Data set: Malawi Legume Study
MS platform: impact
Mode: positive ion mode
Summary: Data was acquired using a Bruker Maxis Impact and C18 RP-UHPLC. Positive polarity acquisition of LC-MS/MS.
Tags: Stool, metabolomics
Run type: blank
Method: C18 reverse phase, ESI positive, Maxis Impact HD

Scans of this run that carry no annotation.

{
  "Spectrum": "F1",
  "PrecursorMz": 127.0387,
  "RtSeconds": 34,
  "peaks": [[127.0371,999],[84.9603,791],[102.9715,159],[108.0451,78],[85.9603,46]]
}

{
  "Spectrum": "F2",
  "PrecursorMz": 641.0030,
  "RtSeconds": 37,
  "peaks": [[641.0073,999],[602.0161,355],[562.0148,143],[617.9606,113],[614.3212,110],[283.0574,93],[345.9669,93],[485.3908,93],[542.0260,86],[603.0233,86],[614.4829,86],[175.9662,83],[372.9844,83],[519.0111,83],[333.9477,80],[374.9727,80],[468.5533,80],[630.9977,80],[440.9094,76],[557.2932,76],[440.4509,73],[532.8193,73]]
}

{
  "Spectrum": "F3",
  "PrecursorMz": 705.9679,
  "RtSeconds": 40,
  "peaks": [[644.0107,999],[705.9769,756],[622.0235,231],[602.0147,191],[406.4908,152],[645.0347,149],[562.0125,137],[418.8274,103],[518.0051,100],[554.5728,97],[457.3316,94],[645.0041,88],[582.0156,85],[331.9710,82],[418.1199,82],[535.0082,82],[193.9770,79],[239.0399,76],[337.8979,76],[292.8943,73],[444.8504,73],[499.0473,73]]
}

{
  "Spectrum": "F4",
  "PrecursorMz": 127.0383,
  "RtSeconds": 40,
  "peaks": [[127.0375,999],[84.9599,550],[102.9664,71],[84.0452,68]]
}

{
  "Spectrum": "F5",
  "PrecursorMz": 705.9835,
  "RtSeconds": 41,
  "peaks": [[644.0154,999],[705.9859,385],[602.0319,116],[622.0293,110],[645.0308,92],[347.9686,73],[646.0230,73],[516.9917,71],[398.9735,67],[582.0092,67],[248.9115,64],[287.9514,56],[603.0034,56],[623.9650,56],[334.9618,54],[430.7098,54],[553.1232,52],[566.8303,49],[289.9316,47],[342.8551,47],[330.9298,45],[493.0034,45]]
}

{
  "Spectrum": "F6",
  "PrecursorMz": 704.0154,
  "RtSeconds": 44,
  "peaks": [[644.0119,999],[602.0205,342],[645.0003,177],[641.0087,152],[622.0242,118],[618.3577,101],[643.9467,94],[304.9339,83],[582.0280,80],[603.0246,78],[685.9711,76],[616.7289,72],[649.9999,72],[523.8807,67],[312.0099,65],[479.0063,65],[415.0533,63],[644.1036,63],[289.9298,60],[494.4637,58],[531.8018,58],[576.5214,58]]
}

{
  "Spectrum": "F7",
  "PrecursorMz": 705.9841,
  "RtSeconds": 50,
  "peaks": [[644.0095,999],[705.9769,507],[645.0094,257],[602.0223,97],[622.0327,73],[243.9980,59],[628.0490,56],[484.7532,53],[575.0680,51],[444.8924,49],[596.2582,48],[450.3889,45],[490.5364,45],[564.8334,43],[86.0822,41],[567.7868,41],[605.0047,41]]
}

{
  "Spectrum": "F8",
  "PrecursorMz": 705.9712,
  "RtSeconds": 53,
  "peaks": [[644.0092,999],[602.0178,210],[645.0085,174],[622.0353,125],[685.9688,86],[475.9878,69],[614.9710,66],[641.0079,64],[603.0281,61],[686.2779,52],[534.2051,50],[455.9892,49],[84.9607,47],[576.5699,47],[451.7548,44],[289.9900,42],[513.9338,42],[531.9517,42],[537.2087,42]]
}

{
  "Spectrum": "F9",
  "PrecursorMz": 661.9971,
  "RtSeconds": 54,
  "peaks": [[622.0230,999],[659.9905,370],[537.9918,156],[309.9495,118],[641.4980,113],[539.9708,110],[209.1855,107],[346.8932,107],[287.9438,104],[540.0036,104],[255.0446,98],[269.9421,98],[475.9789,90],[334.9278,81],[385.9841,78],[424.8686,78],[602.0565,78],[412.8435,72],[296.9286,69],[358.9246,69],[243.9454,66],[395.9617,66]]
}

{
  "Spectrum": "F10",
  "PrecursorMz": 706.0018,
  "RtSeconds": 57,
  "peaks": [[644.0048,999],[645.0196,319],[602.0131,199],[622.0165,187],[696.9567,132],[540.0027,105],[677.9719,87],[246.9163,80],[534.1829,77],[256.9041,75],[561.9756,75],[563.0202,75],[423.7634,72],[406.4133,70],[439.1239,70],[451.4768,70],[456.9771,70],[437.3687,67],[153.9134,65],[395.9711,65],[440.9467,65],[598.9604,65]]
}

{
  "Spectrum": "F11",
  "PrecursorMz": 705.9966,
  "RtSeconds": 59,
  "peaks": [[644.0111,999],[645.0123,222],[641.0096,124],[602.0249,115],[646.0247,98],[622.0300,74],[643.9327,58],[643.8705,54],[291.9359,48],[621.8481,47],[413.9714,43],[368.9592,42],[644.9420,42],[684.4355,42],[665.9772,40]]
}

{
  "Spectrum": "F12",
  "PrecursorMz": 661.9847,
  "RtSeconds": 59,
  "peaks": [[622.0244,999],[602.0181,232],[539.9990,213],[475.9928,201],[659.9937,182],[290.9228,139],[312.9302,121],[371.0389,118],[246.9899,111],[331.9661,111],[304.9905,102],[641.0219,99],[227.9542,93],[648.8569,84],[623.0586,80],[200.9834,77],[270.9429,77],[540.9991,77],[552.6994,77],[212.9157,74],[479.9773,74],[578.9396,74]]
}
